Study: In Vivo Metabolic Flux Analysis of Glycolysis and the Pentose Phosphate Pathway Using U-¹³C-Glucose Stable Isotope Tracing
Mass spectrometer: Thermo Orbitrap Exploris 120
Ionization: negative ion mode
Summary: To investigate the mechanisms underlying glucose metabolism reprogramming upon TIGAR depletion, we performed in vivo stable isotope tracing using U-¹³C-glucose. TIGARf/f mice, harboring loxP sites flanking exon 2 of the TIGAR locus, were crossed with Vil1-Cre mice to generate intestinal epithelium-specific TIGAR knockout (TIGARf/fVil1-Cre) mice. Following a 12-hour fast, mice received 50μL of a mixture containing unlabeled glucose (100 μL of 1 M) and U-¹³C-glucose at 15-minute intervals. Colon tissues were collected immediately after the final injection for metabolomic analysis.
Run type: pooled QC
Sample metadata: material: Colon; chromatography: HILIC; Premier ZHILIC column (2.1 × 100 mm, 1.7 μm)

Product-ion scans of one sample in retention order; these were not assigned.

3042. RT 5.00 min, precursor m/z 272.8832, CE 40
116.929; 10000 / 202.079; 5181 / 203.087; 4382 / 201.071; 2336 / 272.883; 2328 / 254.875; 421

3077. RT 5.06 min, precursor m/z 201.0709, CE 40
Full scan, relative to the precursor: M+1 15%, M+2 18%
59.014; 10000 / 201.072; 8604 / 62.020; 615

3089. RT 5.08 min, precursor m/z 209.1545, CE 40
202.079; 10000 / 203.087; 9336 / 201.072; 4377 / 209.155; 1792 / 87.009; 614 / 80.965; 348
203.052; 340

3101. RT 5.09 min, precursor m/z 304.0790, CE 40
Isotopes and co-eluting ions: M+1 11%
202.079; 10000 / 203.087; 8818 / 201.071; 4170 / 140.046; 1453 / 170.058; 1017 / 182.058; 718
214.048; 682 / 242.078; 560

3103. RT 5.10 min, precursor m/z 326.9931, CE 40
202.079; 10000 / 203.087; 9512 / 201.071; 4966 / 308.982; 1792 / 255.991; 1213 / 198.969; 827
326.993; 701 / 207.971; 579 / 197.969; 544 / 271.951; 453

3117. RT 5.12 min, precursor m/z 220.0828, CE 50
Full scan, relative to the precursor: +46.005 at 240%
203.087; 10000 / 202.079; 9570 / 201.071; 4558 / 220.084; 602 / 201.093; 538 / 202.103; 529

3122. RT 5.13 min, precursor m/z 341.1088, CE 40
202.079; 10000 / 203.087; 9531 / 201.071; 5156 / 59.014; 470

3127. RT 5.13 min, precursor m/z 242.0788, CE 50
202.079; 10000 / 203.087; 9043 / 201.071; 3704 / 78.959; 656

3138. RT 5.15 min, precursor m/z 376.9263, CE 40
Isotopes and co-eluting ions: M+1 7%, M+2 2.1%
78.959; 10000 / 202.079; 9590 / 264.934; 9077 / 203.087; 8530 / 201.072; 3687 / 250.919; 1951
232.909; 1164 / 344.901; 360

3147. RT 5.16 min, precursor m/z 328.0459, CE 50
202.079; 10000 / 203.087; 9004 / 201.071; 4573 / 134.048; 1555 / 78.959; 1088 / 181.060; 824
238.082; 651 / 167.045; 524 / 150.018; 447 / 128.036; 442

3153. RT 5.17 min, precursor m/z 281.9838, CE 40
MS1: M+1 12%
78.959; 10000 / 202.079; 2776 / 203.087; 2754 / 96.970; 1340 / 201.072; 1294 / 281.984; 646

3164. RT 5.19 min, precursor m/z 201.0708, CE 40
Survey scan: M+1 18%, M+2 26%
201.071; 10000 / 59.014; 6733

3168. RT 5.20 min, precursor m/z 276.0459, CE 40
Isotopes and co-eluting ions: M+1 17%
276.045; 10000 / 203.087; 8862 / 202.079; 8301 / 78.959; 3765 / 201.071; 3721 / 110.985; 3201
112.989; 1931 / 80.963; 1785 / 244.019; 1768 / 111.989; 704

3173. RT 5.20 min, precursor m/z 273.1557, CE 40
110.985; 10000 / 78.959; 8339 / 241.012; 3448 / 202.079; 2538 / 203.087; 2415 / 201.072; 1151
96.970; 516

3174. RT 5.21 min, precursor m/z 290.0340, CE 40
202.079; 10000 / 203.087; 8994 / 200.057; 4714 / 201.071; 4680 / 140.035; 3254 / 83.002; 756
241.867; 703 / 78.959; 591 / 257.862; 522 / 99.009; 471

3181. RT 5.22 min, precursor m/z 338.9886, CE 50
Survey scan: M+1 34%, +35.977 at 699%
203.087; 10000 / 202.079; 9429 / 201.072; 4885 / 78.959; 1906 / 96.970; 1737 / 132.031; 1174
183.010; 336 / 232.033; 307

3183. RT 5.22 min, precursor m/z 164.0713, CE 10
164.071; 10000 / 147.046; 2920 / 110.891; 2247

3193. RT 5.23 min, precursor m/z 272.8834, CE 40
78.959; 10000 / 110.985; 9969 / 116.929; 4333 / 203.087; 4180 / 202.079; 3992 / 241.012; 2918
201.071; 1913 / 272.884; 990 / 96.970; 688

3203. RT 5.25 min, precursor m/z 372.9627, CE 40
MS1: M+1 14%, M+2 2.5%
203.087; 10000 / 202.079; 9658 / 201.072; 4573 / 372.963; 1170 / 193.908; 788 / 78.960; 648
164.906; 569 / 257.003; 356 / 116.929; 334 / 111.009; 328

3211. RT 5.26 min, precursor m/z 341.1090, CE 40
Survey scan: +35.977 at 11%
202.079; 10000 / 203.087; 9702 / 201.071; 5098 / 221.067; 755 / 132.030; 627 / 59.014; 615
341.111; 368 / 187.989; 327

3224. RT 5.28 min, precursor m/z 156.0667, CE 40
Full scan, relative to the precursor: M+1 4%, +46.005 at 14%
156.067; 10000 / 70.030; 2812 / 116.842; 2422

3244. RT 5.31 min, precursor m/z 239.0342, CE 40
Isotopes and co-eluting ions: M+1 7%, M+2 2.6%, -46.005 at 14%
124.007; 10000 / 202.079; 3655 / 203.087; 3386 / 201.072; 1735 / 79.957; 594 / 239.035; 445

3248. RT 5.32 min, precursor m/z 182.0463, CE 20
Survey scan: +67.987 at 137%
182.044; 10000 / 78.220; 1472 / 76.590; 1238 / 109.726; 1207 / 126.370; 1203 / 64.158; 1105
55.425; 1097 / 78.329; 1083 / 61.509; 1066

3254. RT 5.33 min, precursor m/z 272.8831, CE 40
203.087; 10000 / 202.079; 9692 / 116.929; 5840 / 201.071; 5273 / 272.883; 1639 / 78.959; 1091
110.986; 862 / 114.934; 396

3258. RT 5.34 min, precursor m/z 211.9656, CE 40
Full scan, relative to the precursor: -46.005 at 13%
202.079; 10000 / 203.087; 9482 / 201.071; 4580 / 100.934; 737 / 211.966; 645 / 84.938; 470
193.957; 419 / 169.987; 380 / 167.976; 335

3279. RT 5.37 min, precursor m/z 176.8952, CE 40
176.895; 10000 / 76.970; 3291 / 159.892; 2393 / 99.111; 1746

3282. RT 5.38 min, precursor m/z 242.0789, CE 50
202.079; 10000 / 203.087; 9858 / 201.071; 4114 / 78.959; 1155 / 120.111; 372 / 203.049; 332
101.979; 331

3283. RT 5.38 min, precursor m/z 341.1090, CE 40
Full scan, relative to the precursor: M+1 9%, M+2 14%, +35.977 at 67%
202.079; 10000 / 203.087; 9883 / 201.071; 5225 / 59.014; 620 / 203.051; 527 / 89.025; 410
114.992; 339

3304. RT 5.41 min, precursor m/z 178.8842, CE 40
78.959; 10000 / 178.885; 857 / 87.009; 334

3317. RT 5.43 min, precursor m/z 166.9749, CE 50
148.974; 10000 / 78.959; 5332 / 106.918; 3716 / 138.953; 3486 / 61.037; 2375

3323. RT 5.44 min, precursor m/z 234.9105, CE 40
203.087; 10000 / 202.079; 9023 / 201.071; 4954 / 59.014; 3118 / 78.959; 1743 / 164.905; 1510
234.909; 742 / 180.900; 458 / 205.001; 326

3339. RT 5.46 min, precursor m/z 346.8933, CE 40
78.959; 10000 / 96.970; 3845 / 135.032; 2080 / 202.079; 873 / 203.087; 872 / 211.002; 555
201.072; 488 / 92.026; 349 / 150.980; 344 / 240.867; 340

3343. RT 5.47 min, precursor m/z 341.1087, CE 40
202.079; 10000 / 203.087; 9414 / 96.970; 8975 / 201.071; 4814 / 78.959; 4009 / 168.991; 1940
171.007; 999 / 59.014; 388 / 116.928; 364

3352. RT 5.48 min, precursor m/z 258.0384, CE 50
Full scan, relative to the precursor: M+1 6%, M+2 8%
202.079; 10000 / 203.087; 9717 / 201.071; 5396 / 78.959; 2844 / 171.007; 1415 / 136.008; 357

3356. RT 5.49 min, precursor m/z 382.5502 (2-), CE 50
78.959; 10000 / 203.087; 8477 / 202.079; 7246 / 201.071; 4221 / 134.047; 4094 / 96.970; 1039
158.926; 872 / 419.043; 619 / 300.049; 583 / 339.080; 522

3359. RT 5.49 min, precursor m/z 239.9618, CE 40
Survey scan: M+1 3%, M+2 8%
203.087; 10000 / 202.079; 9648 / 201.071; 4651 / 239.962; 4319 / 136.007; 3438 / 176.000; 1731
80.965; 972 / 173.984; 476 / 157.990; 364

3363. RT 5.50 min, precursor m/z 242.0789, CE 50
202.079; 10000 / 203.087; 8364 / 201.072; 5698 / 78.959; 649 / 113.036; 329

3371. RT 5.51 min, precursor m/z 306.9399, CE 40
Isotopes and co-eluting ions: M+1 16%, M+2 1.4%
202.079; 10000 / 203.087; 9658 / 100.934; 7368 / 201.071; 4766 / 78.959; 2334 / 116.929; 2107
144.924; 1288 / 270.968; 909 / 115.921; 743 / 252.957; 504

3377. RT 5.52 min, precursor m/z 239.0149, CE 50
202.079; 10000 / 203.087; 9814 / 201.072; 4668 / 223.030; 729 / 59.014; 588 / 116.929; 472
80.965; 338 / 113.073; 318 / 74.025; 316

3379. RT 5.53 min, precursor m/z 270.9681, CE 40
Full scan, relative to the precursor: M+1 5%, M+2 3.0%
203.087; 10000 / 202.079; 9136 / 78.959; 8647 / 201.071; 4753 / 196.895; 3008 / 252.959; 707
178.885; 565 / 270.967; 492 / 96.970; 417 / 114.935; 304

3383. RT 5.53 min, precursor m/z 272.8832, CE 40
203.087; 10000 / 202.079; 9800 / 116.929; 7051 / 201.071; 5405 / 272.884; 2130 / 78.959; 1713
96.970; 546 / 110.986; 361 / 203.052; 322 / 229.160; 314

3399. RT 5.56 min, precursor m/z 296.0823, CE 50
202.079; 10000 / 203.087; 9126 / 201.071; 5127 / 134.047; 1248 / 124.008; 764 / 149.987; 572
79.958; 412 / 80.965; 345

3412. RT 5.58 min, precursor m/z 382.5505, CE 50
202.079; 10000 / 203.087; 8535 / 78.959; 6660 / 201.071; 4673 / 364.950; 2285 / 284.984; 1296
346.941; 615 / 328.930; 373 / 202.979; 352 / 218.953; 339

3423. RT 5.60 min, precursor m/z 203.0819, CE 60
80.965; 10000 / 201.071; 8184 / 78.959; 3246 / 120.997; 1319 / 158.926; 1252 / 96.960; 778
201.093; 745 / 79.957; 606 / 132.116; 466 / 110.105; 445

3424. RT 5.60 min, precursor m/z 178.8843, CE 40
78.959; 10000 / 178.884; 1271 / 80.963; 301

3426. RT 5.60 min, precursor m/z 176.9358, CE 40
78.959; 10000 / 158.926; 2076 / 176.937; 2054 / 96.970; 355

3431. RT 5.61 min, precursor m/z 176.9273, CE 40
78.959; 10000 / 158.926; 1995

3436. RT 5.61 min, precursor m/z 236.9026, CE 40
236.903; 10000 / 78.959; 8008 / 202.079; 4609 / 203.087; 4287 / 218.892; 2330 / 201.071; 2268
59.014; 253

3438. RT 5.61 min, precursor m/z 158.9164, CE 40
78.959; 10000

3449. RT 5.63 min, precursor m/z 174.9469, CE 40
78.959; 10000 / 174.947; 854

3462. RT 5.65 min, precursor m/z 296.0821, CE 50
202.079; 10000 / 203.087; 9321 / 201.071; 4885 / 134.048; 2153 / 124.007; 1123 / 149.987; 1081
78.959; 851 / 80.966; 527 / 278.809; 505 / 170.994; 404

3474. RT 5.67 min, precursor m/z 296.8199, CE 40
202.079; 10000 / 203.087; 9404 / 201.071; 5151 / 78.959; 2269 / 278.810; 1215 / 176.936; 1161
196.895; 779 / 140.977; 521 / 96.970; 330

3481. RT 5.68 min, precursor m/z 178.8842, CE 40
78.959; 10000 / 87.009; 605 / 161.046; 355

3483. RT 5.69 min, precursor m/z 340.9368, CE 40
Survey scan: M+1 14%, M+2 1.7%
203.087; 10000 / 202.079; 9985 / 201.071; 4807 / 78.959; 2130 / 340.936; 2020 / 164.906; 1036
180.900; 880 / 179.893; 750 / 96.970; 711 / 304.916; 637

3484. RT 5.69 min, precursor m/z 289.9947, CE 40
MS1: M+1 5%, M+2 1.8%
78.959; 10000 / 202.079; 7300 / 158.926; 7046 / 203.087; 6772 / 201.072; 4126 / 102.970; 1876
200.947; 1632 / 176.937; 449 / 192.017; 397 / 200.057; 303

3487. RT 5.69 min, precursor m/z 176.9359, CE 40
78.959; 10000 / 158.926; 1942 / 176.937; 1813 / 96.970; 319

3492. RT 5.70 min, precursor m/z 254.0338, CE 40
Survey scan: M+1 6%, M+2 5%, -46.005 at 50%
203.087; 10000 / 202.079; 9790 / 201.072; 5166 / 152.002; 1885 / 254.034; 1667 / 149.987; 1153
194.013; 1041 / 79.958; 797 / 166.018; 617 / 236.024; 590

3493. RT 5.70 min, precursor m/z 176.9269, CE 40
78.959; 10000 / 158.926; 2137

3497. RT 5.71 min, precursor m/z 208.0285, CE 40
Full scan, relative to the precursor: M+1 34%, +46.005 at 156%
202.079; 10000 / 203.087; 9438 / 201.071; 5347 / 80.965; 3040 / 124.008; 1759 / 79.957; 1300
208.029; 676

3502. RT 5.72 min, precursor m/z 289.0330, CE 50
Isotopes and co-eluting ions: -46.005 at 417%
202.079; 10000 / 203.087; 9189 / 201.071; 5464 / 96.970; 1392 / 78.959; 876

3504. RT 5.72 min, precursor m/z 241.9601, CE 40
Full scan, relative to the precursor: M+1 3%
202.079; 10000 / 78.959; 9556 / 203.087; 9277 / 201.071; 5161 / 203.061; 412 / 180.908; 374
203.054; 323

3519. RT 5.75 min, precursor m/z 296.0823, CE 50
203.087; 10000 / 202.079; 9058 / 201.072; 5073 / 134.048; 1001 / 78.959; 708 / 124.008; 440
80.965; 353

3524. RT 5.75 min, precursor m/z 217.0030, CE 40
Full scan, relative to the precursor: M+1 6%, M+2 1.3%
202.079; 10000 / 203.087; 8496 / 78.959; 7163 / 201.072; 4956 / 59.014; 974 / 156.937; 958
60.017; 676 / 73.052; 331 / 175.995; 317

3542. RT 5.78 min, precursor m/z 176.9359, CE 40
78.959; 10000 / 158.926; 1700 / 176.936; 1565

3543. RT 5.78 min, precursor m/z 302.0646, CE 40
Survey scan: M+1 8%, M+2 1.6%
78.959; 10000 / 140.012; 8970 / 203.087; 7339 / 202.079; 6416 / 302.065; 5605 / 201.071; 2937

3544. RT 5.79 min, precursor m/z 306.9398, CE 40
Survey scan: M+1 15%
100.934; 10000 / 203.087; 8472 / 202.079; 8247 / 201.072; 4106 / 116.929; 2676 / 144.924; 1570
172.955; 876 / 115.922; 618 / 143.047; 467 / 135.031; 425

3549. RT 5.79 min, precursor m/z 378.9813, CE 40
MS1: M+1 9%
202.079; 10000 / 203.087; 9937 / 96.970; 9536 / 201.072; 5308 / 78.959; 4766 / 259.022; 3726
198.917; 726 / 138.980; 649 / 199.003; 623 / 358.732; 375

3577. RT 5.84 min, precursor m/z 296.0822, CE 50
202.079; 10000 / 203.087; 8384 / 201.071; 4299 / 149.988; 515 / 134.048; 505 / 124.007; 502
71.015; 417 / 78.959; 405 / 155.978; 347

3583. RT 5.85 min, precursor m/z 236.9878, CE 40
202.079; 10000 / 203.087; 8540 / 116.929; 5703 / 138.988; 5488 / 78.959; 3977 / 201.071; 3711
236.989; 2325 / 59.014; 1195 / 120.978; 718 / 218.892; 569

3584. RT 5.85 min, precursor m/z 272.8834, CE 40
202.079; 10000 / 203.087; 8477 / 201.071; 5723 / 116.929; 4844 / 272.885; 1214 / 78.959; 798
202.054; 527 / 148.073; 454 / 177.995; 343

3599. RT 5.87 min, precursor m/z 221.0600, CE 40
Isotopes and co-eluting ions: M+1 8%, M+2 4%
202.079; 10000 / 203.087; 9780 / 201.071; 5532 / 134.028; 5054 / 120.013; 3540 / 221.060; 1617
59.014; 464 / 201.032; 389

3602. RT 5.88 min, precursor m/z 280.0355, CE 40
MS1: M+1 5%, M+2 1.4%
96.970; 10000 / 202.079; 7144 / 203.087; 5586 / 78.959; 4548 / 201.071; 2954

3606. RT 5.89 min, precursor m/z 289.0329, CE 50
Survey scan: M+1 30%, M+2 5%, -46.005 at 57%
202.079; 10000 / 203.087; 9849 / 201.071; 5859 / 96.970; 3469 / 78.959; 2015 / 133.015; 584
115.005; 359 / 169.799; 341

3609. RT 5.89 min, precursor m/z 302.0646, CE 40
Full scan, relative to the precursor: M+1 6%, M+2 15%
202.079; 10000 / 203.087; 9531 / 78.959; 7393 / 201.072; 4490 / 302.064; 2327 / 140.012; 1277
158.926; 964 / 283.956; 388 / 142.043; 375

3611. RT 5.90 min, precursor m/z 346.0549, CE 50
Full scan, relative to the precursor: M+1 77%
202.079; 10000 / 203.087; 9839 / 201.071; 5303 / 78.959; 2384 / 134.048; 555 / 96.970; 453
303.378; 385 / 69.021; 380 / 253.823; 370

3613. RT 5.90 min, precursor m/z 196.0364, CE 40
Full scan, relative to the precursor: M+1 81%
115.022; 10000 / 89.016; 2673 / 90.019; 2496 / 88.040; 2167 / 116.025; 2003 / 177.896; 1888
89.043; 1624 / 196.037; 1438 / 78.960; 1118 / 68.899; 1033

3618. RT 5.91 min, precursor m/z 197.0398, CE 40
116.026; 10000 / 178.984; 6426 / 90.019; 5195 / 89.043; 3523 / 197.042; 2820 / 78.959; 1174
102.009; 1016 / 99.049; 992

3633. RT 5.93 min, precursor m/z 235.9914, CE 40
202.079; 10000 / 203.087; 9780 / 201.072; 5371 / 59.014; 3289 / 137.991; 1741 / 235.992; 884
203.051; 402 / 113.127; 332

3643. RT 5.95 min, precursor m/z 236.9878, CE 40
202.079; 10000 / 203.087; 9824 / 201.071; 5620 / 116.929; 4482 / 138.988; 2367 / 156.927; 1765
156.938; 1608 / 236.989; 915 / 59.014; 844 / 78.959; 817

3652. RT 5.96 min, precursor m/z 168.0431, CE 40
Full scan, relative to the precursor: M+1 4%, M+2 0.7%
78.959; 10000 / 168.044; 544

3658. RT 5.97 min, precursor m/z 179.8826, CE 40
179.883; 10000 / 99.926; 5059 / 115.921; 1556 / 78.959; 1183

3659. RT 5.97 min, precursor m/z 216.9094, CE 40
96.960; 10000 / 59.014; 8633 / 202.079; 3923 / 203.087; 3896 / 174.993; 2347 / 201.072; 2184
199.852; 691 / 116.929; 443

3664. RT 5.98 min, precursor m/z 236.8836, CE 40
202.079; 10000 / 203.087; 9941 / 201.072; 5815 / 116.929; 3040 / 156.938; 2944 / 138.988; 1786
78.959; 1329 / 59.014; 707 / 80.966; 412

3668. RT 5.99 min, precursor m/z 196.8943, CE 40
116.929; 10000 / 196.895; 2930 / 78.959; 1217 / 116.025; 494 / 178.886; 323

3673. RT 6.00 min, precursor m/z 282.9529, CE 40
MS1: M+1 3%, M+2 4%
202.079; 10000 / 203.087; 8579 / 201.071; 5112 / 96.960; 2297 / 184.986; 1807 / 78.959; 1736
96.970; 664 / 203.051; 321

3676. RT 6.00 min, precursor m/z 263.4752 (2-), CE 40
134.047; 10000 / 278.872; 5078 / 78.959; 3818 / 202.079; 2327 / 203.087; 2181 / 201.071; 1224
392.904; 1079 / 174.947; 682 / 410.914; 590 / 244.953; 552

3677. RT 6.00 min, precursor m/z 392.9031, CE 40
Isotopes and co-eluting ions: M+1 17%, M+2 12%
278.872; 10000 / 392.904; 2369 / 202.079; 2174 / 203.087; 2008 / 260.861; 1809 / 201.071; 1060
78.959; 1010 / 198.905; 657 / 296.883; 397 / 374.894; 300

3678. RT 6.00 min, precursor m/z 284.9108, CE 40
202.079; 10000 / 203.087; 9019 / 201.071; 5269 / 196.895; 5020 / 178.884; 1371 / 78.959; 1076
134.048; 434 / 201.049; 427 / 196.917; 405

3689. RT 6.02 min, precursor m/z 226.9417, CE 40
203.087; 10000 / 202.079; 9351 / 78.959; 6030 / 201.071; 5469 / 226.942; 1875 / 156.938; 410
182.952; 364

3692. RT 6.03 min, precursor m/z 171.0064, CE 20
66.010; 10000 / 166.914; 9449

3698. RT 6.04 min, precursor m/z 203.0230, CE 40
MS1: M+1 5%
59.014; 10000 / 201.072; 4241 / 203.023; 1473 / 80.965; 527 / 161.013; 334

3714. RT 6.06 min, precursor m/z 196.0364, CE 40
177.896; 10000 / 115.022; 3541 / 178.904; 1772 / 116.929; 1408 / 116.026; 999 / 89.016; 995
117.929; 912 / 90.019; 818 / 88.040; 638 / 196.034; 521

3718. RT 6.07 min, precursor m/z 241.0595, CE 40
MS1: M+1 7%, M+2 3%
78.959; 10000 / 96.970; 8843 / 202.079; 3586 / 203.087; 3481 / 201.071; 2040 / 241.060; 978

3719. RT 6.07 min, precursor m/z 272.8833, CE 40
202.079; 10000 / 116.929; 9575 / 203.087; 8994 / 201.072; 5073 / 272.884; 2009 / 254.872; 539
78.959; 334

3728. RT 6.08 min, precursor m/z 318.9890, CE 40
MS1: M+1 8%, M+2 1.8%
78.959; 10000 / 202.079; 7437 / 203.087; 7070 / 201.072; 4651 / 318.990; 3496 / 96.970; 1401
300.980; 1261 / 162.894; 583

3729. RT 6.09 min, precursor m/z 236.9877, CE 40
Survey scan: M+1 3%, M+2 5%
202.079; 10000 / 203.087; 9795 / 116.929; 8223 / 138.988; 6362 / 201.072; 5566 / 236.988; 1874
78.959; 1379 / 59.014; 1149 / 194.983; 849 / 202.103; 558

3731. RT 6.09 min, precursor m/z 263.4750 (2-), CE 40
203.087; 10000 / 202.079; 9883 / 78.959; 6631 / 134.047; 6001 / 201.071; 4932 / 278.873; 2856
392.906; 552 / 198.905; 418 / 410.912; 372 / 206.290; 366

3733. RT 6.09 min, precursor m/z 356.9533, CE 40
96.960; 10000 / 203.087; 3782 / 202.079; 3508 / 78.959; 1910 / 201.072; 1852 / 194.901; 1404
259.024; 1302 / 194.939; 338 / 240.872; 324

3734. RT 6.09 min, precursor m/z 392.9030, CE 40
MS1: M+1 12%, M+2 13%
202.079; 10000 / 203.087; 8960 / 201.071; 5376 / 278.872; 5229 / 392.905; 1552 / 78.959; 1340
260.862; 975 / 278.910; 417 / 198.907; 342

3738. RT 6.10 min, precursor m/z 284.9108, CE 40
196.895; 10000 / 202.079; 3083 / 203.087; 2778 / 178.885; 2583 / 78.959; 1897 / 201.072; 1770
164.905; 1061 / 116.929; 511 / 284.912; 439 / 100.934; 433

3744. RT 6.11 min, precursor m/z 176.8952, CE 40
78.959; 10000 / 176.896; 3762 / 78.964; 1410 / 64.997; 1081

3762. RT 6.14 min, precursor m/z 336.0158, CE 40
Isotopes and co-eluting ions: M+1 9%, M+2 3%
203.087; 10000 / 202.079; 8652 / 124.008; 7236 / 96.970; 6016 / 201.071; 4644 / 136.008; 2759
80.965; 2192 / 78.959; 1354 / 238.040; 1187 / 166.018; 1151

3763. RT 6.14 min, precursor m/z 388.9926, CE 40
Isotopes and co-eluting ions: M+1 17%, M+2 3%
116.929; 10000 / 203.087; 4602 / 202.079; 4509 / 201.072; 2332 / 100.934; 670 / 264.993; 580
221.002; 563 / 388.993; 515 / 179.976; 419

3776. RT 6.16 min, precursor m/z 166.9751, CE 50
148.973; 10000 / 138.953; 7158 / 78.959; 4565 / 106.919; 1593 / 68.996; 1159

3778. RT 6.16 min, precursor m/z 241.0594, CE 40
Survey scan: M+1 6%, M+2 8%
202.079; 10000 / 203.087; 9736 / 78.959; 5864 / 96.970; 4827 / 201.071; 4744 / 241.060; 584
203.052; 366

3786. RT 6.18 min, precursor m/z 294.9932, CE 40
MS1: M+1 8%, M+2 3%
111.009; 10000 / 202.079; 8140 / 203.087; 8047 / 201.071; 4084 / 294.994; 3247 / 154.999; 904
199.007; 591 / 138.988; 459 / 276.821; 424 / 67.019; 415

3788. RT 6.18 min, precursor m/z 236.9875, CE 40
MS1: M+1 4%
202.079; 10000 / 203.087; 9194 / 116.929; 6978 / 201.071; 4792 / 138.987; 4277 / 236.989; 1730
194.981; 1406 / 78.959; 1354 / 59.014; 592 / 120.977; 562

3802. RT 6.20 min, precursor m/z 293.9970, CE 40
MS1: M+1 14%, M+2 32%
202.079; 10000 / 203.087; 9482 / 201.072; 6172 / 111.009; 4543 / 293.998; 935 / 155.000; 440
80.965; 309 / 198.010; 301

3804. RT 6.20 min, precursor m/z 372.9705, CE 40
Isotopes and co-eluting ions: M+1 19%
203.087; 10000 / 202.079; 9429 / 201.071; 5376 / 111.009; 3486 / 372.971; 1140 / 154.999; 569
198.954; 568 / 56.941; 311

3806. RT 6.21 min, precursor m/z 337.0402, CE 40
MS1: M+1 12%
202.079; 10000 / 203.087; 8794 / 201.071; 4780 / 111.009; 4124 / 337.040; 1512 / 217.016; 551
154.999; 504 / 78.959; 464 / 85.030; 312 / 176.995; 302

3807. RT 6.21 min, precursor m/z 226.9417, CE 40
202.079; 10000 / 203.087; 9883 / 78.959; 8149 / 201.072; 5117 / 226.943; 2001 / 182.953; 807
201.093; 517

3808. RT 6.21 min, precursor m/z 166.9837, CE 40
166.984; 10000 / 148.973; 8228 / 138.953; 2123 / 78.959; 1614 / 120.942; 1355

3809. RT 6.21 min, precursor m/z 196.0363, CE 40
177.895; 10000 / 115.022; 4286 / 178.904; 2228 / 89.016; 1680 / 90.019; 1545 / 116.026; 1373
196.037; 1126 / 117.929; 1120 / 88.040; 819 / 89.043; 570

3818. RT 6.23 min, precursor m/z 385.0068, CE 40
202.079; 10000 / 203.087; 9541 / 111.009; 6060 / 201.072; 4468 / 217.017; 1064 / 385.008; 1041
78.959; 873 / 85.030; 487 / 214.265; 315

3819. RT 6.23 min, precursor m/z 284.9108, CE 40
203.087; 10000 / 202.079; 9580 / 196.895; 8999 / 201.072; 5181 / 178.885; 2273 / 78.959; 1536
164.906; 1194 / 116.930; 982 / 129.082; 341

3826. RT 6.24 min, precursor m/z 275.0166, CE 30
202.079; 10000 / 203.087; 8320 / 201.071; 5605 / 256.863; 1588 / 128.036; 1256 / 196.896; 872
275.020; 806 / 146.047; 723 / 96.970; 698 / 78.959; 386

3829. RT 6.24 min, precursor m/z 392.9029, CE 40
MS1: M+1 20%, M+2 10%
278.872; 10000 / 202.079; 9253 / 203.087; 9194 / 201.071; 5000 / 392.904; 2268 / 260.862; 1189
78.959; 1051 / 278.911; 609 / 198.906; 553

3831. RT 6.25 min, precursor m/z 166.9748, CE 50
148.973; 10000 / 138.953; 6479 / 78.959; 5933 / 68.996; 1729
